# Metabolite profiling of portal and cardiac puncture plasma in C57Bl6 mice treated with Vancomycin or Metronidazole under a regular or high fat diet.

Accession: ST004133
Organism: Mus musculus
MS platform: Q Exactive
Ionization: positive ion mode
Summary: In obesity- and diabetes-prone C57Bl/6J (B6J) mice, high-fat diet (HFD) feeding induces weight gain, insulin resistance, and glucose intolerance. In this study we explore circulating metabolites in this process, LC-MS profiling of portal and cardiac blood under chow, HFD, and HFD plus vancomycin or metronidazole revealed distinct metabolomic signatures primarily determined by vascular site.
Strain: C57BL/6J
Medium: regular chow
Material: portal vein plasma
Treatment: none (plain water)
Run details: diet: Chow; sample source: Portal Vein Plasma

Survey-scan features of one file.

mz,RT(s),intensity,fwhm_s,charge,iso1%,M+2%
124.999,465,1.9e5,2,-,-,-
627.281,465,1.7e5,5,-,-,-
130.122,465,3.0e5,5,-,-,-
345.887,465,2.4e5,2,-,-,-
365.896,465,1.6e5,3,-,-,-
584.309,465,1.9e6,4,1,31,11
347.923,465,4.8e5,3,-,-,-
247.127,465,3.3e5,3,-,-,-
644.269,466,8.8e5,3,1,32,-
261.926,466,5.2e5,3,-,-,-
263.963,466,3.6e5,3,-,-,-
719.335,466,2.2e5,2,-,-,-
330.109,466,2.2e5,3,-,-,-
728.229,466,1.9e5,3,-,-,-
180.002,466,2.5e6,3,1,5,8
102.054,466,1.9e6,2,-,-,-
223.971,466,1.4e6,3,1,8,13
74.060,466,1.2e6,4,1,4,-
650.278,466,3.5e5,3,-,-,-
712.254,466,2.2e5,3,-,-,-
556.276,466,2.1e5,4,1,23,-
331.950,466,1.8e5,2,-,-,-
130.049,466,1.6e6,3,-,-,-
245.952,466,3.7e5,3,-,-,-
584.288,466,4.7e5,4,1,38,-
126.136,466,2.9e5,5,-,-,-
548.357,466,2.2e5,3,-,-,-
329.913,466,1.6e5,3,-,-,-
566.317,467,1.2e6,4,1,35,-
207.997,467,7.1e5,3,-,-,-
628.294,467,6.5e5,3,1,34,-
84.044,467,2.9e5,4,-,-,-
717.318,467,2.4e5,2,-,-,-
548.308,467,1.3e6,3,1,24,7
164.028,467,5.1e5,3,-,-,-
532.278,467,2.5e5,4,-,-,-
130.586,467,2.1e5,2,-,-,-
504.341,467,1.8e5,2,-,-,-
242.924,467,1.7e5,3,-,-,-
192.023,467,2.0e5,2,-,-,-
580.276,468,8.8e5,3,1,39,-
154.097,468,7.3e5,3,1,7,-
150.112,468,6.2e5,3,-,-,-
562.304,468,4.0e5,1,-,-,-
532.335,468,3.2e5,3,1,25,-
376.205,468,1.9e5,4,-,-,-
758.562,468,1.7e5,4,1,67,-
130.086,468,5.8e5,6,-,-,-
626.278,468,5.2e5,3,1,40,-
164.127,468,3.0e5,2,-,-,-
610.304,469,3.9e5,3,1,31,-
564.302,469,2.4e5,3,1,29,-
128.106,469,1.9e5,3,-,-,-
282.118,469,1.6e5,3,-,-,-
165.987,469,7.1e5,5,-,-,-
130.082,469,3.1e5,5,-,-,-
602.279,469,5.3e5,7,-,-,-
181.961,469,4.3e5,3,-,-,-
521.299,469,3.2e5,3,-,-,-
246.168,469,1.6e6,4,1,16,-
560.290,469,8.0e5,3,1,38,-
134.080,469,2.7e5,3,-,-,-
510.390,470,3.3e5,4,1,32,-
423.272,470,1.7e5,3,-,-,-
789.980,470,2.1e5,1,-,-,-
88.039,470,6.1e5,4,-,-,-
509.341,470,2.4e5,4,-,-,-
645.341,470,1.6e5,3,-,-,-
778.482,470,3.1e5,3,2,56,-
159.954,470,1.6e5,1,-,-,-
537.294,471,4.2e5,5,-,-,-
599.435,471,1.9e5,5,-,-,-
318.189,471,1.7e5,3,-,-,-
530.319,471,1.6e5,3,-,-,-
508.337,471,7.8e5,5,-,-,-
465.283,471,4.2e5,4,-,-,-
86.096,471,9.2e5,4,-,-,-
479.329,471,2.5e5,3,-,-,-
478.310,471,1.9e5,3,-,-,-
536.291,472,1.3e6,6,-,-,-
523.345,472,8.6e5,2,1,9,-
124.082,472,8.3e5,4,-,-,-
150.013,472,5.6e5,5,-,-,-
777.980,472,2.9e5,3,1,60,-
544.323,472,2.8e5,2,-,-,-
118.064,472,2.8e5,38,-,-,-
124.999,472,1.8e5,2,-,-,-
540.363,472,6.0e5,3,1,37,-
502.325,472,3.1e5,2,-,-,-
124.333,472,1.8e5,4,-,-,-
478.326,472,5.9e5,3,-,-,-
465.784,472,2.3e5,2,-,-,-
586.305,472,6.5e5,7,-,-,-
500.348,472,2.5e5,3,-,-,-
765.980,472,1.7e5,3,2,110,-
116.106,473,3.5e5,4,-,-,-
509.376,473,2.1e5,3,-,-,-
540.303,473,1.8e5,6,-,-,-
120.101,474,1.3e6,3,1,7,-
245.148,474,2.0e5,3,-,-,-
587.309,474,1.6e5,6,-,-,-
90.054,474,1.5e6,1,-,-,-
508.373,474,6.6e5,4,-,-,-
391.281,474,2.0e5,23,-,-,-
580.240,474,2.0e5,4,-,-,-
105.110,474,5.3e5,3,-,-,-
90.976,474,4.5e5,4,-,-,-
100.075,475,2.0e5,4,-,-,-
482.321,475,2.9e6,4,1,26,5
244.153,475,1.8e5,3,-,-,-
584.289,476,2.4e5,3,1,29,-
532.277,476,2.3e6,3,1,27,-
516.303,476,2.7e6,3,1,27,-
520.278,476,7.7e5,3,1,25,-
84.911,476,6.9e5,3,-,-,-
86.908,476,2.5e5,5,-,-,-
645.320,476,2.2e5,3,1,37,-
697.332,476,2.2e5,3,1,33,-
202.118,477,1.6e6,6,1,10,2
629.346,477,1.1e6,4,1,28,-
504.303,477,1.0e6,3,1,23,5
627.331,477,5.4e5,3,1,34,-
522.354,477,4.6e5,5,1,36,-
615.331,477,2.3e5,3,1,24,-
372.049,477,6.3e5,3,-,-,-
653.346,477,3.0e5,5,1,42,-
578.133,477,2.9e5,3,1,26,-
646.120,477,2.2e5,3,1,23,-
689.161,477,2.2e5,3,1,23,-
562.323,477,1.8e5,5,1,35,-
313.033,477,8.9e5,3,1,8,-
165.966,477,8.6e5,3,1,2,16
329.007,477,5.7e5,3,1,10,6
142.947,477,1.7e5,9,-,-,-
149.992,477,2.3e6,4,1,3,7
535.092,477,2.6e5,3,1,19,-
370.050,477,1.7e5,5,-,-,-
356.075,478,2.5e6,3,1,9,2
91.058,478,2.2e6,3,1,14,-
504.339,478,1.7e6,3,1,28,-
245.047,478,1.3e6,3,1,7,-
520.314,478,6.0e5,3,1,30,9
261.021,478,4.9e5,3,-,-,-
467.105,478,4.5e5,3,1,13,-
492.306,478,3.4e5,3,1,22,-
546.351,478,3.1e5,5,-,-,-
131.081,478,3.1e5,3,-,-,-
572.325,478,1.6e5,3,1,35,-
348.068,478,9.9e5,6,1,13,-
615.367,478,4.4e5,3,1,35,-
786.593,478,1.7e5,6,1,45,15
758.562,479,2.8e5,10,-,-,-
490.288,479,1.9e6,3,1,25,3
512.332,479,1.1e6,3,1,25,5
506.262,479,8.9e5,4,1,23,8
534.314,479,7.3e5,3,1,26,-
601.316,479,4.0e5,3,1,24,5
156.016,480,4.3e5,3,-,-,-
550.288,480,3.4e5,3,1,27,5
91.058,480,9.6e5,1,-,-,-
118.060,480,6.5e5,3,1,4,-
131.117,480,3.7e5,3,1,9,-
140.042,480,2.4e5,3,-,-,-
355.279,481,7.1e5,4,1,20,-
91.058,481,4.8e5,1,-,-,-
474.288,481,2.1e5,7,2,56,-
102.127,481,1.9e6,19,-,-,-
487.296,481,3.5e5,4,2,52,-
126.091,481,3.4e5,1,-,-,-
304.173,481,1.6e5,5,-,-,-
217.103,481,2.0e5,9,-,-,-
160.036,481,5.1e5,4,1,9,-
133.068,481,3.7e5,1,1,13,-
106.086,481,3.1e5,3,-,-,-
176.010,482,4.4e5,4,-,-,-
114.091,482,1.1e6,4,1,7,-
134.117,482,4.2e5,3,1,7,-
176.028,482,2.6e5,4,-,-,-
552.808,482,2.0e5,4,2,56,-
173.077,483,2.6e5,12,-,-,-
134.044,483,1.1e6,2,-,-,-
126.091,483,6.3e5,3,1,7,-
130.086,483,5.2e5,1,-,-,-
254.134,483,2.2e5,3,1,14,-
146.979,483,2.0e5,19,-,-,-
86.060,483,1.8e5,5,-,-,-
143.117,483,9.3e5,4,1,7,-
133.068,483,4.9e5,3,-,-,-
140.999,483,2.9e5,38,-,-,-
429.243,483,2.3e5,4,1,19,-
334.257,483,4.2e5,3,1,17,-
115.122,483,2.0e5,20,-,-,-
171.016,484,1.8e6,1,-,-,-
134.044,484,1.1e6,5,1,5,-
170.020,484,2.5e5,3,-,-,-
541.817,484,2.0e5,4,-,-,-
120.002,484,7.1e5,2,-,-,-
233.075,484,2.1e5,14,-,-,-
672.352,484,1.6e5,3,1,35,-
358.206,484,1.6e5,5,-,-,-
